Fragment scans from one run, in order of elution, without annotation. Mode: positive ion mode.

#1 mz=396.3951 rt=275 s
Product m/z	int
149.0227	100
379.2110	36
59.0629	19
249.0759	15
261.1493	11
101.0590	10
113.1316	9
379.2961	7
57.0732	5
119.0719	5

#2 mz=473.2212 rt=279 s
Product m/z	int
417.1580	100
473.2183	54
361.0931	14
147.0195	9
165.0318	5
147.1165	4
305.0313	4

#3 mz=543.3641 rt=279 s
Product m/z	int
543.3591	100
483.2227	5
224.0633	5

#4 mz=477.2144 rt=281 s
Product m/z	int
417.1569	100
335.1771	85
361.0954	51
279.1148	45
271.2053	33
223.0523	25
215.1414	19
305.0309	17
477.2184	7
213.1635	6

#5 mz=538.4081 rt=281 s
Product m/z	int
521.1160	100
281.0500	93
223.0612	73
503.1090	41
299.0581	34
207.0327	22
297.0839	21
400.9823	11
503.3726	11
326.9637	10

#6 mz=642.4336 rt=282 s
Product m/z	int
625.3198	100
509.1835	22
513.2001	20
621.3109	17
625.4091	17
512.1871	13
453.1226	13
642.4313	10
568.2574	9
624.3063	7

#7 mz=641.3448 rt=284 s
Product m/z	int
624.3169	100
512.1906	20
623.3107	18
568.2537	15
511.1884	15
641.3428	12
567.2518	8
455.1269	5

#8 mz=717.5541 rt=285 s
Product m/z	int
717.5459	100
184.0736	70
621.3029	27
97.0775	12
509.1813	9
643.2665	5

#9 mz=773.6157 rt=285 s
Product m/z	int
219.1735	100
184.0712	26
191.1425	24
622.3115	18
756.4933	16
639.3452	10
700.4138	8
755.5851	6
622.3281	4
566.2530	4

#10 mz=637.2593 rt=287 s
Product m/z	int
621.3073	100
509.1893	27
565.2380	21
279.1015	8
335.1776	6
565.2619	4
621.3549	4

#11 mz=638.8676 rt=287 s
Product m/z	int
621.3080	100
509.1841	85
565.2469	63
453.1231	33
335.1779	25
279.1153	21
223.0517	19
271.2063	16
622.3361	9
397.0603	8

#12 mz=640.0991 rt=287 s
Product m/z	int
622.3127	100
510.1889	32
623.3163	30
566.2509	22
509.1838	11
454.1246	8
223.0510	6
453.1194	5
567.2533	5
511.1909	4

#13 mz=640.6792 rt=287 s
Product m/z	int
623.3143	100
567.2540	33
511.1912	33
510.1888	20
566.2508	9
455.1291	9
454.1264	7
622.3132	6
336.1807	5
337.1837	4

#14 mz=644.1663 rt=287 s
Product m/z	int
510.1921	100
511.1909	97
623.3295	66
454.1275	58
567.2495	52
455.1345	46
453.1228	30
623.3023	26
280.1221	23
398.0673	17

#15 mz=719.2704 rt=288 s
Product m/z	int
719.2737	100
184.0747	6
677.2402	5
689.3990	2
603.1977	2
403.1362	1
701.5734	1
677.2760	1
659.2280	1
367.0910	1

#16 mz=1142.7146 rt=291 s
Product m/z	int
621.3082	100
638.3340	37
1142.7141	14
1125.6869	13
487.3766	12
565.2458	6
1107.6752	4

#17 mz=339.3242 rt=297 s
Product m/z	int
158.9953	100
98.9748	43
219.0172	38
177.0062	35
267.2741	34
219.0548	29
237.0294	20
256.9676	17
159.0330	13
114.9613	12

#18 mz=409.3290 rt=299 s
Product m/z	int
149.0231	100
392.2868	71
150.0264	55
409.3301	46
167.0322	17
280.1587	13
177.0901	9
165.0882	9
373.3029	8
71.0879	8

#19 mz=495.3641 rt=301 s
Product m/z	int
419.3506	100
495.3643	59
153.0550	23
125.0590	12
413.2654	10
169.0480	6

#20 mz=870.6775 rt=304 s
Product m/z	int
391.2841	100
149.0237	13
445.3686	10
870.6735	10
463.3762	8
279.1581	7
167.0330	6
480.4009	5
408.3111	5

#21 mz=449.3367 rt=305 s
Product m/z	int
59.0630	100
449.3357	61
431.4108	7
431.3912	5

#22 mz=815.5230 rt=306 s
Product m/z	int
638.4451	100
514.4610	89
219.1707	37
697.5115	32
798.5052	26
514.4393	17
686.4001	16
195.0345	13
184.0717	8

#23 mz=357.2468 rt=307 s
Product m/z	int
357.2481	100
162.9477	42
180.9536	40
236.2334	24
118.9204	23
348.2413	22
264.2766	16
240.0299	15
254.1463	11
104.1037	5

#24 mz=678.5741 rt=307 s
Product m/z	int
184.0720	100
185.0763	45
186.0776	39
187.0797	7
675.5295	6

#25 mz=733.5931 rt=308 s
Product m/z	int
675.5398	100
184.0724	40
733.5913	12

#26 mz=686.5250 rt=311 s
Product m/z	int
686.5237	100
675.5392	99
638.4473	52
184.0730	49
514.4564	39
474.4632	12
596.3655	10
492.4833	8
656.9913	6
391.2836	6

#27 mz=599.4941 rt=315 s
Product m/z	int
313.2678	100
313.2813	57
121.1032	36
119.0849	35

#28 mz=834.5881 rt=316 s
Product m/z	int
834.5844	100
492.4778	50
816.5718	30
705.3928	11
510.4831	11
816.6161	10
817.5098	8
776.5856	8
184.0740	8
236.2362	7

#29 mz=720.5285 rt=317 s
Product m/z	int
720.5280	100
500.4791	12
518.4900	11
690.9927	9
680.4299	5
184.0708	4
718.2177	2
636.4003	2
461.7901	1
262.2485	1

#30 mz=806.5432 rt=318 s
Product m/z	int
806.5550	100
661.4636	32
184.0721	23
724.5309	8
706.4586	5
760.5575	3
341.1249	3
550.3537	3
660.4583	2
665.4800	2

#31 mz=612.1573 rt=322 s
Product m/z	int
355.0710	100
281.0528	99
612.1582	69
297.0825	65
299.0620	33
223.0628	31
595.1396	21
266.9995	12
373.0790	12
225.0431	10

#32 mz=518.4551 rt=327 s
Product m/z	int
518.4526	100
88.1131	69
431.3550	30
167.0658	3

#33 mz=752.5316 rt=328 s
Product m/z	int
184.0724	100
693.4379	13
281.2625	11
185.0730	9
653.4279	8

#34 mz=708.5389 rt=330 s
Product m/z	int
708.5320	100
488.4785	15
506.4808	7
678.9937	6
668.4366	5
506.5000	4
678.9704	4
184.0719	3
280.2647	3
88.1144	3

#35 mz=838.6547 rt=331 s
Product m/z	int
431.3488	100
780.5444	25
184.0732	5

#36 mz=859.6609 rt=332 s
Product m/z	int
859.6530	100
413.2654	84
469.3617	12
184.0718	10
799.5135	4

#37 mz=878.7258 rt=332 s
Product m/z	int
601.5171	100
861.5466	16
431.3501	13
432.3562	6

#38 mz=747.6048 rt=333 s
Product m/z	int
747.5955	100
184.0734	43
689.5550	12
689.5839	6
491.3611	2
730.5427	2
729.5737	2

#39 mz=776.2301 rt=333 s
Product m/z	int
776.2281	100
355.0702	53
371.1005	52
445.1169	31
429.0875	29
741.1906	20
503.1057	20
281.0506	17
341.0173	17
223.0630	9

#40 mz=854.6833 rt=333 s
Product m/z	int
391.2831	100
429.3707	33
149.0226	16
279.1591	9
167.0331	6

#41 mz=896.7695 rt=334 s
Product m/z	int
431.3755	100
430.3749	85
429.3702	81
432.3761	34
432.3558	32
450.3624	30
184.0732	22
636.5084	22
433.3534	21
449.3549	21

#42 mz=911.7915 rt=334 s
Product m/z	int
430.3742	100
429.3712	99
447.3431	13
448.3494	12
894.7552	9
448.3816	8
447.3779	7
465.4096	4

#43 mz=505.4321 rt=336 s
Product m/z	int
59.0636	100
167.0704	81
487.3890	76
428.3527	58
423.3989	49
326.3122	39
239.1256	39
445.3735	38
209.0771	37
238.1212	35

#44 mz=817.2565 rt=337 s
Product m/z	int
817.2570	100
730.5369	37
786.0097	25
59.0634	17
184.0741	15
693.4539	13
179.1116	8
795.0266	7
744.4593	7
737.5172	7

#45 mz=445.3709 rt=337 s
Product m/z	int
445.3691	100
400.3568	62
428.3502	40
186.1203	30
185.1144	28
139.0714	23
165.0958	22
428.3809	20
427.3422	15
400.3818	15

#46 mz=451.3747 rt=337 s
Product m/z	int
451.3723	100
59.0632	26
181.0886	24
177.0906	22
409.3136	18
392.3637	17
151.0753	11
335.2411	11
307.2307	10
201.1338	8

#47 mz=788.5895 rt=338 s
Product m/z	int
730.5299	100
788.5786	31
184.0736	13

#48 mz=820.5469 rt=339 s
Product m/z	int
820.5490	100
184.0723	17
637.4677	16
761.4738	13
446.1185	4
430.2486	4
429.2393	4
732.5623	3
761.4941	2
59.0649	2

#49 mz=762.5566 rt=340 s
Product m/z	int
762.5508	100
184.0724	18
621.4871	11
573.4797	4
579.4966	3
704.5260	2
310.3051	2
745.5673	2
311.3157	2
185.0711	2

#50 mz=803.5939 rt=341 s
Product m/z	int
219.1744	100
220.1775	76
786.5283	29
221.1803	18

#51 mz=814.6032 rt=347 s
Product m/z	int
756.5502	100
814.6034	17
184.0723	14

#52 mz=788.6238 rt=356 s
Product m/z	int
788.6166	100
647.4995	19
184.0721	16
603.5312	6
782.5682	4
776.5762	3
783.5728	2
777.5699	1
599.5009	1
728.5166	1

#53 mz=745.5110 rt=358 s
Product m/z	int
184.0728	100
185.0757	14

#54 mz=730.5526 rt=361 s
Product m/z	int
184.0731	100
185.0760	25
712.5789	6
124.9998	4

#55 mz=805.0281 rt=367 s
Product m/z	int
184.0724	100
783.5735	58
621.4858	58
745.4835	54
784.5752	30
805.0351	29
785.5759	14
717.5765	14
782.5824	10
780.5275	9

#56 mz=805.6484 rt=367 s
Product m/z	int
184.0728	100
787.6060	5

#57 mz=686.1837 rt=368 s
Product m/z	int
355.0687	100
371.0981	66
281.0505	33
686.1937	21
266.9925	19
429.0839	17
223.0659	13
268.9780	11
297.0837	10
207.0325	8

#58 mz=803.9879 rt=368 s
Product m/z	int
783.5619	100
782.5607	98
184.0730	65
185.0756	6

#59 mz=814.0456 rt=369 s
Product m/z	int
814.0392	100
478.3327	15
184.0719	15
550.3240	10
628.5357	9
526.3336	8
685.9141	6
807.5673	5
630.4986	4
627.5334	4

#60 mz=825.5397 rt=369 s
Product m/z	int
825.5383	100
550.3293	13
806.5582	10
807.5756	10
478.3294	9
623.5004	9
697.4173	8
184.0718	6
808.5699	4
767.5498	4

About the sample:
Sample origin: Homo sapiens
Clinical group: metabolic syndrome
Material: plasma
Time: visit 3
Title: Metabolomics Workbench ST000663 - GNPS - Metabolic Syndrome Plasma Lipidomics
Keywords: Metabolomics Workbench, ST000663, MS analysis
